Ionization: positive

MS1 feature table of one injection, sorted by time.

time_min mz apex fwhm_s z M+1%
17.37 565.563 3.2e1 2 - -
17.37 585.506 2.6e1 4 - -
17.37 494.456 1.7e1 5 - -
17.37 145.982 8.8e0 4 - -
17.38 699.647 1.9e1 4 - -
17.38 497.473 1.6e1 4 - -
17.38 183.197 8.1e0 4 - -
17.39 672.633 4.6e1 6 - -
17.39 584.602 2.6e1 4 - -
17.39 526.423 1.8e1 7 - -
17.39 526.536 3.9e1 7 - -
17.39 534.502 3.2e1 11 - -
17.39 706.704 3.1e1 5 - -
17.39 573.515 2.6e1 3 - -
17.39 557.467 1.4e1 6 - -
17.39 378.348 1.0e1 3 - -
17.40 647.632 4.0e1 4 - -
17.40 671.623 3.5e1 10 - -
17.40 629.573 3.5e1 3 - -
17.40 587.521 2.9e1 5 - -
17.40 406.330 1.7e1 7 - -
17.41 605.567 4.5e1 3 - -
17.41 673.632 4.0e1 7 - -
17.41 686.656 3.9e1 5 - -
17.41 651.658 3.8e1 17 - -
17.41 642.598 3.2e1 4 - -
17.41 698.645 2.3e1 8 - -
17.41 217.113 2.0e1 4 - -
17.41 493.441 1.5e1 4 - -
17.41 130.165 6.1e0 4 - -
17.42 540.548 4.6e1 10 - -
17.42 708.715 3.3e1 4 - -
17.43 537.518 3.2e1 4 - -
17.43 654.606 2.8e1 4 - -
17.43 517.445 1.7e1 3 - -
17.43 766.740 1.6e1 5 - -
17.43 725.658 1.5e1 6 - -
17.43 874.699 6.1e0 4 - -
17.44 588.555 3.9e1 8 - -
17.44 536.520 3.7e1 6 - -
17.44 736.722 2.5e1 9 - -
17.44 786.704 1.2e1 5 - -
17.45 638.659 3.7e1 6 - -
17.45 682.633 3.5e1 10 - -
17.45 339.344 2.3e1 7 - -
17.45 507.468 1.7e1 5 - -
17.45 315.180 1.1e1 3 - -
17.45 649.628 4.0e1 4 - -
17.45 640.581 3.6e1 4 - -
17.45 534.495 3.4e1 7 - -
17.45 629.581 2.7e1 5 - -
17.45 512.515 2.4e1 10 - -
17.45 430.919 1.2e1 5 - -
17.45 470.469 1.0e1 4 - -
17.45 136.026 1.0e1 4 - -
17.46 554.562 4.3e1 7 - -
17.46 675.653 4.2e1 8 - -
17.46 522.495 3.5e1 6 - -
17.46 643.600 3.1e1 4 - -
17.46 587.530 2.8e1 13 - -
17.46 611.642 2.6e1 3 - -
17.46 401.949 1.0e1 6 - -
17.47 591.569 3.8e1 6 - -
17.47 549.511 3.0e1 8 - -
17.47 586.527 2.4e1 5 - -
17.48 579.555 4.6e1 8 - -
17.48 562.529 4.6e1 11 - -
17.48 692.676 4.4e1 3 - -
17.48 704.691 4.1e1 5 - -
17.48 589.539 3.9e1 2 - -
17.48 555.559 2.6e1 7 - -
17.48 406.347 1.7e1 7 - -
17.48 229.150 1.6e1 5 - -
17.48 773.632 1.0e1 4 - -
17.49 577.548 4.6e1 3 - -
17.49 575.520 3.8e1 10 - -
17.49 601.544 3.2e1 5 - -
17.49 539.534 2.9e1 10 - -
17.49 487.377 2.6e1 3 - -
17.50 600.556 3.3e1 5 - -
17.50 569.586 2.3e1 4 - -
17.50 613.558 2.2e1 5 - -
17.50 541.557 1.5e1 5 - -
17.50 503.431 1.4e1 5 - -
17.50 475.408 1.1e1 3 - -
17.50 147.937 1.1e1 6 - -
17.50 661.640 4.2e1 9 - -
17.50 617.569 4.1e1 3 - -
17.50 663.653 3.8e1 4 - -
17.50 583.598 2.7e1 5 - -
17.50 744.716 2.6e1 5 - -
17.51 616.576 4.7e1 4 - -
17.51 605.573 4.6e1 6 - -
17.51 593.585 4.5e1 3 - -
17.51 643.585 2.7e1 5 - -
17.52 538.541 4.5e1 4 - -
17.52 716.689 3.9e1 6 - -
17.52 551.535 3.7e1 8 - -
17.52 667.635 3.6e1 4 - -
17.52 510.509 2.9e1 4 - -
17.52 250.183 1.3e1 5 - -
17.52 430.913 1.2e1 3 - -
17.53 568.579 4.5e1 8 - -
17.53 595.589 4.3e1 6 - -
17.53 563.528 4.3e1 13 - -
17.53 704.676 3.5e1 5 - -
17.53 522.505 3.0e1 12 - -
17.53 546.514 2.7e1 5 - -
17.53 547.505 2.1e1 8 - -
17.53 530.451 1.9e1 5 - -
17.53 490.459 1.0e1 4 - -
17.54 565.545 3.6e1 15 - -
17.54 706.703 3.5e1 4 - -
17.54 614.558 3.4e1 6 - -
17.54 675.644 3.1e1 6 - -
17.54 558.496 2.2e1 7 - -
17.55 631.590 3.6e1 10 - -
17.55 715.687 2.0e1 4 - -
17.55 625.649 1.9e1 5 - -
17.55 518.466 1.9e1 9 - -
17.55 756.725 1.7e1 8 - -
17.55 529.543 7.1e0 4 - -
17.56 658.622 4.2e1 8 - -
17.56 553.552 2.8e1 6 - -
17.56 641.569 2.6e1 6 - -
17.56 170.099 1.4e1 4 - -
17.56 633.600 4.4e1 4 - -
17.56 572.519 2.3e1 4 - -
17.56 556.578 2.1e1 4 - -
17.56 498.502 1.9e1 5 - -
17.56 406.336 1.7e1 10 - -
17.57 611.625 3.4e1 3 - -
17.57 532.490 1.5e1 4 - -
17.57 236.983 1.1e1 4 - -
17.58 567.572 3.3e1 3 - -
17.58 657.594 3.1e1 4 - -
17.58 714.689 2.3e1 6 - -
17.58 584.507 1.1e1 4 - -
17.59 554.558 4.2e1 5 - -
17.59 731.671 2.1e1 5 - -
17.59 326.875 1.8e1 3 - -
17.60 549.519 3.7e1 6 - -
17.60 128.148 2.5e1 3 - -
17.60 764.745 2.0e1 5 - -
17.60 725.679 1.6e1 6 - -
17.60 229.147 1.5e1 5 - -
17.60 365.892 1.4e1 5 - -
17.61 541.541 1.6e1 4 - -
17.61 141.141 2.9e1 4 - -
17.61 699.659 2.6e1 3 - -
17.61 619.453 2.2e1 3 - -
17.61 116.110 1.9e1 5 - -
17.61 102.093 1.9e1 5 - -
17.61 625.639 1.7e1 4 - -
17.62 534.509 3.0e1 4 - -
17.62 157.086 1.3e1 4 - -
17.62 741.664 1.1e1 5 - -
17.63 469.931 3.8e1 12 - -
17.63 677.662 3.7e1 4 - -
17.63 720.719 3.6e1 4 - -
17.63 530.838 2.6e1 4 - -
17.63 215.128 1.9e1 7 - -
17.63 507.466 1.8e1 5 - -
17.64 657.604 3.3e1 6 - -
17.64 683.623 3.3e1 6 - -
17.64 273.175 3.0e1 3 - -
17.64 294.937 1.1e1 5 - -
17.65 602.558 4.6e1 7 - -
17.65 548.516 3.7e1 3 - -
17.65 619.599 3.3e1 3 - -
17.65 551.523 3.0e1 8 - -
17.65 841.795 2.2e1 4 - -
17.65 543.464 2.1e1 5 - -
17.65 1006.766 2.0e1 4 - -
17.65 938.752 2.0e1 3 - -
17.65 639.665 1.8e1 9 - -
17.66 581.568 4.3e1 6 - -
17.66 770.849 4.2e1 6 - -
17.66 682.637 4.1e1 7 - -
17.66 722.686 3.7e1 8 - -
17.66 802.775 3.6e1 9 - -
17.66 577.543 3.5e1 2 - -
17.66 673.887 2.9e1 7 - -
17.67 593.565 4.5e1 4 - -
17.67 702.863 3.9e1 9 - -
17.67 586.526 3.2e1 3 - -
17.67 906.802 2.2e1 3 - -
17.67 766.761 2.0e1 4 - -
17.67 1110.782 1.6e1 4 - -
17.67 462.845 1.5e1 6 - -
17.67 671.622 3.5e1 7 - -
17.67 673.639 3.3e1 3 - -
17.67 701.647 2.9e1 4 - -
17.67 561.510 2.8e1 7 - -
17.67 748.719 2.6e1 5 - -
17.67 531.374 1.3e1 4 - -
17.67 197.977 1.3e1 6 - -
17.68 579.562 4.5e1 14 - -
17.68 668.636 3.6e1 5 - -
17.68 539.535 3.2e1 12 - -
17.68 553.544 3.1e1 7 - -
17.68 559.499 2.9e1 5 - -
17.68 537.906 2.1e1 5 - -
17.68 569.469 1.3e1 5 - -
17.68 100.117 1.1e1 4 - -
17.69 677.675 3.3e1 3 - -
17.69 401.943 3.0e1 8 - -
17.69 600.539 3.0e1 3 - -
17.70 631.580 4.5e1 5 - -
17.70 548.523 4.1e1 3 - -
17.70 584.598 2.9e1 3 - -
17.70 684.648 2.6e1 3 - -
17.70 498.515 1.7e1 3 - -
17.71 651.648 3.9e1 3 - -
17.71 643.585 3.1e1 8 - -
17.71 523.498 2.2e1 8 - -
17.72 540.546 4.3e1 6 - -
17.72 641.582 4.2e1 5 - -
17.72 565.530 4.1e1 4 - -
17.72 637.637 4.0e1 5 - -
17.72 563.532 3.4e1 7 - -
17.72 609.468 3.3e1 6 - -
17.72 643.580 3.3e1 6 - -
17.72 687.648 3.2e1 6 - -
17.72 634.888 2.5e1 3 - -
17.72 557.488 1.7e1 4 - -
17.72 500.537 1.1e1 5 - -
17.72 603.562 4.6e1 11 - -
17.72 575.532 3.9e1 5 - -
17.72 628.573 3.5e1 4 - -
17.72 597.603 3.1e1 5 - -
17.72 714.690 2.5e1 5 - -
17.72 542.561 2.4e1 7 - -
17.72 693.707 2.4e1 4 - -
17.73 645.609 4.4e1 5 - -
17.73 668.622 3.5e1 7 - -
17.73 712.660 2.6e1 7 - -
17.73 571.498 2.3e1 6 - -
17.74 657.617 4.7e1 4 - -
17.74 647.610 4.6e1 3 - -
17.74 675.645 4.2e1 2 - -
17.74 586.534 4.2e1 7 - -
17.74 536.515 4.2e1 12 - -
17.74 498.896 4.0e1 4 - -
17.74 526.530 3.7e1 6 - -
17.74 587.507 3.5e1 9 - -
17.74 129.992 2.9e1 5 - -
17.74 326.877 2.1e1 4 - -
17.74 508.943 1.7e1 5 - -
17.74 508.483 1.7e1 4 - -
17.74 503.422 1.5e1 4 - -
17.75 630.589 4.5e1 9 - -
17.75 534.498 3.6e1 9 - -
17.75 670.638 3.0e1 3 - -
17.75 569.544 3.0e1 5 - -
17.75 535.498 2.6e1 3 - -
17.75 725.670 2.3e1 3 - -
17.75 537.919 2.3e1 4 - -
17.76 637.632 4.4e1 4 - -
17.76 550.524 4.3e1 4 - -
17.76 574.526 4.3e1 9 - -
17.76 698.667 3.6e1 3 - -
17.76 533.481 2.7e1 6 - -
17.76 413.281 2.5e1 7 - -
17.76 443.327 1.3e1 3 - -
17.77 537.519 3.5e1 9 - -
17.77 685.624 3.3e1 8 - -
17.77 615.563 3.3e1 3 - -
17.77 627.566 3.1e1 3 - -
17.77 561.514 2.9e1 3 - -
17.77 699.658 2.6e1 5 - -
17.77 506.462 1.8e1 7 - -
17.78 710.673 3.1e1 4 - -
17.78 728.685 2.6e1 4 - -
17.78 572.521 2.4e1 4 - -
17.78 726.677 1.8e1 3 - -
17.78 504.457 1.4e1 3 - -
17.78 938.778 9.1e0 3 - -
17.78 595.597 4.6e1 4 - -
17.78 145.988 3.2e1 4 - -
17.78 522.501 3.0e1 3 - -
17.78 496.479 2.1e1 3 - -
17.79 706.692 4.2e1 4 - -
17.79 547.494 3.3e1 4 - -
17.81 693.645 3.3e1 3 - -
17.82 107.966 3.9e1 2 - -
17.82 102.037 3.7e1 3 - -
17.82 109.965 3.5e1 3 - -
17.82 100.113 2.7e1 3 - -
17.83 215.896 1.9e1 5 - -
17.83 271.896 4.2e1 5 - -
17.83 475.728 4.1e1 4 - -
17.83 240.894 3.7e1 3 - -
17.86 140.958 3.7e1 4 - -
17.86 370.840 2.9e1 4 - -
17.87 211.898 1.9e1 3 - -
17.87 521.742 1.5e1 3 - -
17.87 139.471 1.5e1 6 - -
17.88 353.838 3.1e1 3 - -
17.88 458.742 2.6e1 3 - -
17.88 387.817 1.2e1 4 - -
17.88 343.816 1.2e1 3 - -
17.89 133.931 3.6e1 3 - -
17.89 139.467 1.8e1 4 - -
17.89 301.896 2.1e1 7 - -
17.89 108.963 1.6e1 7 - -
17.89 225.898 1.2e1 4 - -
17.89 130.015 1.0e1 7 - -
17.89 377.793 1.0e1 4 - -
17.89 365.782 8.1e0 6 - -
17.90 434.712 2.0e1 7 - -
17.90 506.715 5.5e0 8 - -
17.91 112.963 3.9e1 8 - -
17.91 180.991 1.9e1 3 - -
17.91 321.900 1.3e1 7 - -
17.92 102.514 7.1e0 5 - -
17.93 288.890 1.6e1 3 - -
17.94 304.892 4.1e1 6 - -
17.94 163.997 2.3e1 8 - -
17.94 109.026 2.0e1 9 - -
17.94 302.893 1.1e1 4 - -
17.94 373.801 9.1e0 4 - -
17.94 304.896 4.2e1 4 - -
17.94 256.895 4.0e1 4 - -
17.94 313.916 1.1e1 5 - -
17.94 125.472 9.1e0 4 - -
17.95 185.988 4.7e1 15 - -
17.95 512.828 3.0e1 5 - -
17.95 262.860 2.6e1 7 - -
17.95 127.967 1.4e1 8 - -
17.95 509.718 1.3e1 5 - -
17.95 523.702 1.0e1 3 - -
17.95 416.783 9.1e0 9 - -
17.96 318.801 2.1e1 3 - -
17.96 525.715 2.0e1 5 - -
17.96 521.731 8.5e0 4 - -
17.97 110.522 3.5e1 15 - -
17.97 153.008 2.2e1 7 - -
17.97 146.981 1.9e1 4 - -
17.97 136.464 1.4e1 13 - -
17.97 642.632 1.1e1 4 - -
17.98 223.997 2.2e1 5 - -
17.98 406.786 2.2e1 5 - -
17.98 277.929 6.1e0 4 - -
17.98 638.634 5.1e0 4 - -
17.99 305.897 2.0e1 4 - -
17.99 148.954 9.1e0 4 - -
17.99 134.476 7.1e0 3 - -
17.99 712.557 4.1e0 5 - -
18.00 125.973 1.4e1 4 - -
18.00 133.929 5.1e0 3 - -
18.01 127.458 2.1e1 8 - -
18.01 187.958 1.5e1 6 - -
18.01 125.475 9.1e0 3 - -
18.01 206.435 7.1e0 4 - -
18.02 145.939 3.4e1 9 - -
18.02 305.910 2.1e1 5 - -
18.03 217.863 1.8e1 6 - -
18.03 148.472 9.2e0 7 - -
18.03 582.678 6.1e0 5 - -
18.04 144.989 2.5e1 5 - -
18.04 102.095 1.2e1 6 - -
18.04 671.687 5.5e0 5 - -
18.05 406.794 2.3e1 8 - -
18.05 289.889 6.1e0 5 - -
18.05 146.979 1.6e1 6 - -
18.05 176.980 1.3e1 2 - -
18.05 113.017 4.9e0 3 - -
18.06 512.836 1.8e1 5 - -
18.06 199.995 9.3e0 2 - -
18.07 263.871 4.3e1 11 - -
18.07 169.985 3.0e1 5 - -
18.07 480.727 2.9e1 6 - -
18.08 318.795 3.3e1 4 - -
18.09 260.879 2.3e1 8 - -
18.09 151.952 1.2e1 7 - -
18.09 105.959 9.1e0 4 - -
18.09 234.957 7.1e0 8 - -
18.10 479.730 5.1e0 6 - -
18.10 112.960 3.3e1 3 - -
18.10 241.895 2.8e1 3 - -
18.10 404.805 9.1e0 4 - -
18.11 714.586 8.1e0 4 - -
18.12 184.989 1.8e1 9 - -
18.12 398.774 8.1e0 10 - -
18.12 422.805 8.1e0 4 - -
18.13 247.866 2.0e1 5 - -
18.13 110.526 1.5e1 2 - -
18.13 129.009 5.1e0 4 - -
18.14 140.969 1.7e1 4 - -
18.14 492.729 9.1e0 2 - -
18.15 125.972 1.1e1 3 - -
18.16 480.721 2.6e1 6 1 46
18.16 140.997 1.3e1 7 - -
18.16 115.972 4.1e1 15 - -
18.16 109.025 6.1e0 5 - -
18.16 250.863 6.1e0 4 - -
18.16 103.956 6.1e0 11 - -
18.17 156.969 1.7e1 5 - -
18.17 102.020 7.1e0 5 - -
